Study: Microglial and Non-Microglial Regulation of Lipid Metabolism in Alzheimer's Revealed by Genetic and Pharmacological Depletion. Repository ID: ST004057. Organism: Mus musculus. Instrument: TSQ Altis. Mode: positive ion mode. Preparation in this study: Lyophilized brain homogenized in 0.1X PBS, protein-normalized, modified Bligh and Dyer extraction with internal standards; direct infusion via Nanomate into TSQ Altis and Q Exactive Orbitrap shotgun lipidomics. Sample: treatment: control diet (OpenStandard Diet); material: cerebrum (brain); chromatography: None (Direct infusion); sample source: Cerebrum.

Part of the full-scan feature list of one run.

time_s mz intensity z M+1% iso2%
394 939.9 2.1e5 - - -
394 967.4 2.0e5 - - -
394 643.6 1.8e5 - - -
394 646.1 1.8e5 - - -
394 616.1 1.7e5 - - -
394 915.3 1.6e5 - - -
394 685.0 1.6e5 - - -
394 610.1 1.5e5 - - -
394 880.4 2.2e5 - - -
394 860.9 2.2e5 - - -
395 894.9 2.1e5 - - -
395 624.9 1.9e5 - - -
395 627.9 1.8e5 - - -
395 607.4 1.6e5 - - -
396 684.2 2.1e5 - - -
396 665.2 2.0e5 - - -
396 969.9 2.0e5 - - -
396 618.6 1.8e5 - - -
396 968.3 1.8e5 - - -
397 649.9 2.2e5 - - -
397 661.2 2.2e5 - - -
397 879.1 2.1e5 - - -
397 913.2 1.8e5 - - -
397 927.3 1.8e5 - - -
397 875.9 1.8e5 - - -
398 877.1 2.1e5 - - -
398 960.3 1.9e5 - - -
398 610.6 1.9e5 - - -
398 706.6 1.9e5 - - -
398 641.7 1.8e5 - - -
398 961.9 2.2e5 - - -
398 664.1 2.2e5 - - -
398 901.1 2.1e5 - - -
399 853.3 2.1e5 - - -
399 648.3 2.1e5 - - -
399 678.0 2.1e5 - - -
399 979.3 2.0e5 1 86 -
399 663.8 1.9e5 - - -
399 728.0 1.9e5 - - -
399 612.1 1.7e5 - - -
399 625.9 1.7e5 - - -
399 926.7 1.3e5 - - -
400 909.0 2.2e5 - - -
400 689.8 1.9e5 - - -
400 983.2 1.9e5 - - -
400 604.6 1.6e5 - - -
401 888.1 2.2e5 - - -
401 847.0 2.1e5 - - -
401 957.2 2.0e5 - - -
401 954.3 1.8e5 - - -
401 982.7 1.7e5 - - -
401 657.7 1.6e5 - - -
401 872.1 1.5e5 - - -
401 666.1 1.5e5 - - -
401 618.5 1.5e5 - - -
401 652.2 1.5e5 - - -
402 704.0 2.1e5 - - -
402 922.5 2.0e5 - - -
402 911.1 1.9e5 1 81 -
402 620.1 1.4e5 - - -
402 607.9 1.3e5 - - -
402 719.2 2.2e5 - - -
402 656.8 1.8e5 - - -
402 611.5 1.8e5 - - -
403 614.8 2.2e5 - - -
403 639.9 2.1e5 - - -
403 642.7 1.9e5 - - -
403 655.5 1.9e5 - - -
403 997.5 1.8e5 - - -
403 666.6 1.6e5 - - -
403 906.2 1.3e5 - - -
404 893.8 2.1e5 - - -
404 939.5 2.1e5 - - -
404 950.5 1.9e5 - - -
404 948.4 1.8e5 - - -
404 665.0 1.8e5 - - -
404 698.0 1.7e5 - - -
404 881.1 1.6e5 - - -
405 891.6 2.2e5 - - -
405 639.0 2.1e5 - - -
405 720.6 2.1e5 - - -
405 863.3 1.9e5 - - -
405 912.7 1.9e5 - - -
405 627.9 1.8e5 - - -
405 938.7 1.7e5 - - -
405 978.9 1.7e5 - - -
406 967.8 2.1e5 - - -
406 969.9 2.1e5 1 75 -
406 973.3 2.0e5 - - -
406 911.8 1.6e5 - - -
406 877.8 2.2e5 - - -
406 614.1 1.7e5 - - -
407 990.7 2.2e5 - - -
407 662.0 2.1e5 - - -
407 940.8 2.0e5 - - -
407 665.8 1.8e5 - - -
408 968.7 2.2e5 - - -
408 650.4 2.0e5 - - -
408 726.1 1.9e5 - - -
408 667.8 1.8e5 - - -
